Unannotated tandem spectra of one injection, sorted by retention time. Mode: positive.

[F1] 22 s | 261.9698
top: 116.0507 | high: 59.9892	88.0220	119.0827

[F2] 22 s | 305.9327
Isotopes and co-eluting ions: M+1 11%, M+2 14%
top: 116.0522

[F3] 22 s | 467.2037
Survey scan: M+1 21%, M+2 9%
top: 242.9584	355.0729	355.0968	467.1980 | high: 198.9500	198.9658	311.0908	355.1074 | mid: 89.0586	242.9737

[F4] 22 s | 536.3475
top: 281.0552 | high: 415.0320	415.0549	491.2956 | mid: 147.0668	341.0063	341.0349	379.1481	435.2253	503.1176

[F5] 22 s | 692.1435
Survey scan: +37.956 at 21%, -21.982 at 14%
top: 692.1072 | high: 692.1368	692.3179

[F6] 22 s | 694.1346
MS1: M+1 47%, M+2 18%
top: 691.9556 | high: 373.0302	578.1600

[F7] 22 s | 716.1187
top: 327.0919	399.0345	694.1420

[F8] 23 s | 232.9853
top: 161.0925	162.0928 | high: 133.0874	134.0928 | mid: 72.0426	132.0729	135.0775	147.0583	151.0659	160.0703

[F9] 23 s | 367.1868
top: 159.1099 | high: 81.0669	213.1566

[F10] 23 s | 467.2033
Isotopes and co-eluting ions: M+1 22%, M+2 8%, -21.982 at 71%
top: 467.1980 | high: 198.9619	311.0933	355.0756	355.0915 | mid: 242.9562	311.0685	311.0834	311.1156	355.0464

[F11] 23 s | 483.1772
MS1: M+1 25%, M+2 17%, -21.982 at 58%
top: 483.1782 | high: 89.0613	90.0653	133.0858

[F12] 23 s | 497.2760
top: 497.2721 | high: 441.2115 | mid: 441.2469

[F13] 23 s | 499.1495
top: 499.1697	499.2890 | high: 499.2231	499.2513

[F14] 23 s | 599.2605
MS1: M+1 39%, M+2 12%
top: 311.1230	599.2642 | mid: 142.9347	310.1522	431.0695

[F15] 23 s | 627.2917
top: 311.1330	339.1354	339.1509

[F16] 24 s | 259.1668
top: 101.0614	188.0746	188.0958

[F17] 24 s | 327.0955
top: 98.9842 | high: 153.0795	215.0256	233.0323	251.0300	327.0995 | mid: 45.0312	133.0874	153.0587	171.0807

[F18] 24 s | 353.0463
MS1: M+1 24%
top: 273.0862 | mid: 255.0760	312.1153

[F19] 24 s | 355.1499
top: 261.0195 | high: 273.0955 | mid: 109.0302	141.0643	142.9331	153.0031	181.0553	197.0616	245.1031	274.0996

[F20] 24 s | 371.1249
top: 111.0452	129.0448	266.9947 | high: 45.0369	73.0431 | mid: 101.0529	135.1183	281.0576	353.0634

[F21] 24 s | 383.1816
top: 383.1782 | high: 89.0586	107.0729

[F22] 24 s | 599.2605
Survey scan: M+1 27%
top: 311.1181	311.1280 | high: 311.1206	599.2677

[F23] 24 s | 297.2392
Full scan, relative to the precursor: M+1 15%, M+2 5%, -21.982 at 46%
top: 88.0233	116.0537 | high: 59.9859	72.0843	148.0312	281.0529 | mid: 59.0460	59.9935	116.0643	148.0192

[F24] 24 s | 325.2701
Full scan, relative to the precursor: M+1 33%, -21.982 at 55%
top: 325.1354

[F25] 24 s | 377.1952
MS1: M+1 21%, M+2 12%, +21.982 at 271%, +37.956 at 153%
top: 297.2303 | high: 156.0337	297.2497

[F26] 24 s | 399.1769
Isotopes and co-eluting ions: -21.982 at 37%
top: 71.0880	142.9381 | high: 89.0586	213.0520	296.2814

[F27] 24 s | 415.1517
top: 119.0843 | high: 415.1494

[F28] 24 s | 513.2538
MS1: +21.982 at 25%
top: 433.2780	435.2194	513.2481 | high: 133.0858

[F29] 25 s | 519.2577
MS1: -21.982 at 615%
top: 519.2634 | mid: 281.0411	281.0646

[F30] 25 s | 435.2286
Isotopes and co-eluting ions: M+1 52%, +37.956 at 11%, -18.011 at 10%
top: 267.0360	323.1064 | high: 57.0685	379.1481	379.1700

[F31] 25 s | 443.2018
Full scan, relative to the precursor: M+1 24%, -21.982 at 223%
top: 443.2061 | mid: 385.1806 | low: 142.9347	385.1585	385.1917

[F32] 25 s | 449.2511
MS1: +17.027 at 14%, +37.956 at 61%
top: 369.2888

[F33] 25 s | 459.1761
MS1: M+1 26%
top: 459.1716 | mid: 316.1875

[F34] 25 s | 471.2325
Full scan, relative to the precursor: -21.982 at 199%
top: 471.2220 | high: 471.0725	471.1884	471.3593

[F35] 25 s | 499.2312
top: 419.2653 | mid: 375.1719	419.3056

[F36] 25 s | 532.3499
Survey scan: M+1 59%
top: 375.1719	431.2329	487.2765 | high: 46.0602	375.1474	431.2154

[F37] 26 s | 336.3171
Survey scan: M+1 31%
top: 45.0322	57.0706	89.0653	123.1218 | high: 85.0962	86.0594	109.0977	125.0864	319.3010

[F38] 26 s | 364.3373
top: 89.0560 | high: 45.0294	89.0679

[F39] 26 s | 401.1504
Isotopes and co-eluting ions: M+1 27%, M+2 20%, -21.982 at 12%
top: 401.1426	401.2017	401.2496

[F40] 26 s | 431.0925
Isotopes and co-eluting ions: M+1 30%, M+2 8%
top: 261.0240 | high: 319.1052	337.0554	375.1610 | mid: 57.0674	73.0443	98.9814	169.0630	197.0636	257.0909

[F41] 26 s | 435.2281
top: 89.0586	323.0988 | high: 57.0664	71.0797	98.9856	127.1410	267.0268	267.0429	323.1089	328.9523

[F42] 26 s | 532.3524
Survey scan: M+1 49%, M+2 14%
top: 133.0858	435.3602	435.3807 | high: 45.0331	46.0649	89.0533	127.1474	239.1361	239.1491	375.1801

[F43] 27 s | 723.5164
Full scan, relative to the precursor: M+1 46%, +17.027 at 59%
top: 133.1020 | mid: 91.0536 | low: 147.0804	153.0865	664.4919

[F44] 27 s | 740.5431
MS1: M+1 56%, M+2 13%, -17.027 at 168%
top: 133.1020 | high: 409.3432	427.3489	723.5167 | mid: 153.0865	171.0972	575.4297 | low: 91.0509	147.0770	239.2447

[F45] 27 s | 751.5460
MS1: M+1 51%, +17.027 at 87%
top: 133.1004 | mid: 607.3720	663.4309	663.4526 | low: 91.0509	147.0821	151.0763	153.0882	267.2772	599.4363

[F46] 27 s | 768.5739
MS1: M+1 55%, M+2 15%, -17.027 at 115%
top: 133.0988 | high: 751.5534 | mid: 91.0495	153.0987	171.0954	427.3315	437.3709	455.3794	723.5204	768.5643

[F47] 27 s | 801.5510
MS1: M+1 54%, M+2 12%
top: 219.1748

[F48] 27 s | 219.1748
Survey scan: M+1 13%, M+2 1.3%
top: 203.1501 | mid: 105.0714	119.0889	121.1031	133.1020	145.1034	161.1371	187.1123 | low: 107.0845	188.1228

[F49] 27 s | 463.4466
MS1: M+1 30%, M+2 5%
top: 463.4453 | low: 203.1381	342.0113	407.3725

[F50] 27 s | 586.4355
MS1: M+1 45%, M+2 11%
top: 474.3171	530.3792	586.4338 | mid: 495.2498 | low: 418.2473

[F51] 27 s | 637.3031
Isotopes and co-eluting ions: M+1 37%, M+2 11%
top: 581.2422	637.2968 | mid: 495.2561	525.1753	551.3362 | low: 393.0919	607.3962

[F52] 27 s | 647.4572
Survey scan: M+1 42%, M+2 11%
top: 647.4543 | low: 441.3119	637.2968

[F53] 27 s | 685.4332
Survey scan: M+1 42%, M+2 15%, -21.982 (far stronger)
top: 685.4321 | mid: 430.0985	663.4490 | low: 221.0867	341.0167	342.0217	355.0676	356.0719	429.0878	607.3858

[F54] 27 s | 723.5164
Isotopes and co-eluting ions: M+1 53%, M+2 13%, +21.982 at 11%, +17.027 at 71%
top: 133.1004 | mid: 91.0536	685.4357 | low: 147.0753

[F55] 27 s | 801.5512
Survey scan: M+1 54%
top: 219.1727

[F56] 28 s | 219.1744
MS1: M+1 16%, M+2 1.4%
top: 203.1461	219.1769 | mid: 105.0714	119.0873	121.1031	133.1037	161.1317 | low: 175.1500	187.1103	188.1266

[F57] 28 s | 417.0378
top: 116.0507	361.1919 | high: 172.1152	305.1316 | mid: 57.0664	128.1428	203.1361	213.9533	241.9606	249.0613

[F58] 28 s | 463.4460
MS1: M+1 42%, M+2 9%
top: 463.4483 | low: 342.0217	407.3867

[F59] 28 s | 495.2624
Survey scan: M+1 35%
top: 383.1397	439.2067 | high: 327.0868	361.1812 | mid: 417.2536	417.2737 | low: 57.0664	305.1389	417.2278	473.3138

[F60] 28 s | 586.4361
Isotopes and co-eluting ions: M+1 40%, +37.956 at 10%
top: 474.3141	530.3760	586.4304 | low: 418.2444	418.2646

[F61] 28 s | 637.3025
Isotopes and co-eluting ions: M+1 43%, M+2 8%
top: 581.2388	637.3039 | mid: 525.1817

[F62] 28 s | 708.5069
top: 663.4418 | high: 607.3928 | mid: 46.0640	551.3164	708.5063 | low: 495.2561

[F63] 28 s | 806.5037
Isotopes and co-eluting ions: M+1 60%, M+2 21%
top: 806.4978 | low: 220.1724	588.3512	588.3682	607.4031	663.4200	663.4454	663.4635	708.5063	804.0494

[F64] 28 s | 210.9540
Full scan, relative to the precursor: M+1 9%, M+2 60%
top: 59.9903	88.0220	88.0325	116.0598 | high: 91.0549	95.0864	114.0371	117.9782	134.0049

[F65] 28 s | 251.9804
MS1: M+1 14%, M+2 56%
top: 116.0522 | high: 88.0207	148.0226	177.9732	210.9548 | mid: 59.9914	72.0784	134.0033	209.9538 | low: 162.0087

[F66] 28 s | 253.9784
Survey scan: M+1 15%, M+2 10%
top: 88.0220	116.0507 | high: 148.0244	179.9735	212.9535 | mid: 59.9881	118.0469	135.9969	150.0194	211.9437

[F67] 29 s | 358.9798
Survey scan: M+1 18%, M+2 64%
top: 116.0522 | high: 88.0207 | mid: 59.9892	211.9601	358.9787 | low: 239.9691

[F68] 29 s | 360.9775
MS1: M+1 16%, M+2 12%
top: 116.0522 | high: 88.0207 | mid: 59.9903	118.0499	213.9616	360.9756 | low: 72.0772	241.9650

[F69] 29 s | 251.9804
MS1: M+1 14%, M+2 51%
top: 88.0207	116.0522	148.0209 | high: 177.9751	210.9548 | mid: 59.9903	72.0819	134.0033	162.0105	209.9477

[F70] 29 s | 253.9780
top: 116.0522 | high: 88.0180	148.0244	179.9754	212.9535 | mid: 59.9881	72.0784	136.0034	150.0228	211.9478

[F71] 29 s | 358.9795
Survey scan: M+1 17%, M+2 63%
top: 116.0522 | high: 88.0207 | mid: 59.9903	211.9622	358.9814 | low: 72.0795	239.9647

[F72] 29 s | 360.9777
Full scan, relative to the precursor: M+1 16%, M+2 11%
top: 116.0507 | high: 88.0207 | mid: 59.9892	118.0469	213.9595	360.9756 | low: 72.0772	241.9650

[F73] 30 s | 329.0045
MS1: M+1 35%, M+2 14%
top: 88.0180	98.9842	116.0553 | high: 59.9903 | mid: 80.9721	90.0173	118.0423	131.0495	212.9392	212.9576

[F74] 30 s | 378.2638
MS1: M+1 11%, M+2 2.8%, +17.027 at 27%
top: 376.2614	378.2648 | mid: 57.0706	292.1982	293.1910	294.2001	295.1819	302.1882	304.1946 | low: 211.1385

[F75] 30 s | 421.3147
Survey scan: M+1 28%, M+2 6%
top: 376.2587

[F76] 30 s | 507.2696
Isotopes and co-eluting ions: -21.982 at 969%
top: 507.2710

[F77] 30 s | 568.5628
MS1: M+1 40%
top: 568.5569 | mid: 312.3239 | low: 84.0752	84.0803	87.0399	116.0447	283.2646	284.2919	311.2941	512.4843

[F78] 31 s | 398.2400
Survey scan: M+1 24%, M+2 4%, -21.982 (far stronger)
top: 398.2405 | low: 376.2587

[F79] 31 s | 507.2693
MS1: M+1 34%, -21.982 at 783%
top: 507.2710

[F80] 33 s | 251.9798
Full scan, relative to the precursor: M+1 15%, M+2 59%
top: 88.0168	116.0538	148.0227 | high: 177.9696	210.9528 | mid: 59.0515	59.9925	72.0808	134.0018	162.0034

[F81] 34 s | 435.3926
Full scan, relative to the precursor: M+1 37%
top: 154.1228	171.1469 | mid: 109.1036	169.0192 | low: 67.0546	112.9996

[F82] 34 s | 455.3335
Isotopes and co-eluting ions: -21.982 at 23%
top: 455.3376 | low: 89.0560	89.0653	133.0826

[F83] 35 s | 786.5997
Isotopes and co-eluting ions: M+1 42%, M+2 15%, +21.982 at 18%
top: 184.0743	786.6011

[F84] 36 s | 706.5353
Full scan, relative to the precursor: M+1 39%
top: 184.0743	706.5257 | low: 185.0785	358.3641

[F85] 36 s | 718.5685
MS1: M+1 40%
top: 184.0743	718.5589 | mid: 577.5151

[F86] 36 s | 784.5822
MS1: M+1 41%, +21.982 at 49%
top: 184.0743	784.5728 | high: 760.5837 | low: 725.5142

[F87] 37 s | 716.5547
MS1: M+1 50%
top: 184.0705	716.5527 | high: 575.5009 | mid: 706.5221 | low: 476.3272	706.5744

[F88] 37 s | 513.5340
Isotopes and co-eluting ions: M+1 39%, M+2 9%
top: 256.2626	284.2969 | high: 513.5319 | mid: 228.2310	312.3241	374.3506 | low: 177.1195

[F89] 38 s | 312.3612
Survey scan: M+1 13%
top: 312.3585 | mid: 59.0492	60.0784 | low: 45.0340	57.0345	57.0685	81.0669	85.0650	95.0809	103.0744

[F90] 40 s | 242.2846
top: 46.0659	55.0516	57.0706	133.1037 | high: 41.0434	43.0515	56.0487	67.0535	85.0975	88.0721

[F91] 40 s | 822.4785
top: 184.0704	763.4966

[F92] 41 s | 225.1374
top: 160.0740	166.0654	167.0629	167.0810	182.0817	183.0937 | high: 67.0546	69.0695	81.0670	85.0301

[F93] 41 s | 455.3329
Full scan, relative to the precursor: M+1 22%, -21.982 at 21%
top: 85.0612	171.0955

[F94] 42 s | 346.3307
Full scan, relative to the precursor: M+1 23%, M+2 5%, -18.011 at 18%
top: 284.2919 | high: 298.3167	302.3104 | mid: 57.0674	74.0663	88.0734	91.0522	102.0881	106.0864	118.0927

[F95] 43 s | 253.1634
top: 45.0341	88.0180	117.0489	136.0772	149.0296 | high: 43.0543	55.0120	57.0664	59.9914	82.0619

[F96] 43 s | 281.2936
top: 281.2932 | high: 69.0694	107.0860 | mid: 45.0312	57.0313	59.0503	81.0707	88.0233	96.0893	97.0684

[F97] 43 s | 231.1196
top: 55.0548	132.0811	149.0657 | high: 81.0657	97.0228	97.0311	107.0570	129.0656	133.0567	146.0631

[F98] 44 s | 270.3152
top: 45.0360	57.0675	59.0493	71.0833	89.0560	246.2485 | high: 58.0632	85.0949	87.0439	88.0721

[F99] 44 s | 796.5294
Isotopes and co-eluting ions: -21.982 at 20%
top: 134.0815	663.4602 | high: 607.3931	663.4747 | mid: 116.0720	184.0724	607.3654	663.4312	737.4401

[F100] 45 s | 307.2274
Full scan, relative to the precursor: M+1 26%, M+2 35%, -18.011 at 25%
top: 121.0304	165.1195 | high: 43.0156	69.0682	109.0624	121.1031	130.0587	145.0526

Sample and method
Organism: Homo sapiens
Acquired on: ABI Sciex 6600 TripleTOF
Run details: material: Cultured cells; genotype: wild type; strain: PLC/PRF/5 (PLC) hepatocellular carcinoma cell line; chromatography: HILIC; ACQUITY UPLC BEH Amide (100 x 2.1mm,1.7um)
Dataset: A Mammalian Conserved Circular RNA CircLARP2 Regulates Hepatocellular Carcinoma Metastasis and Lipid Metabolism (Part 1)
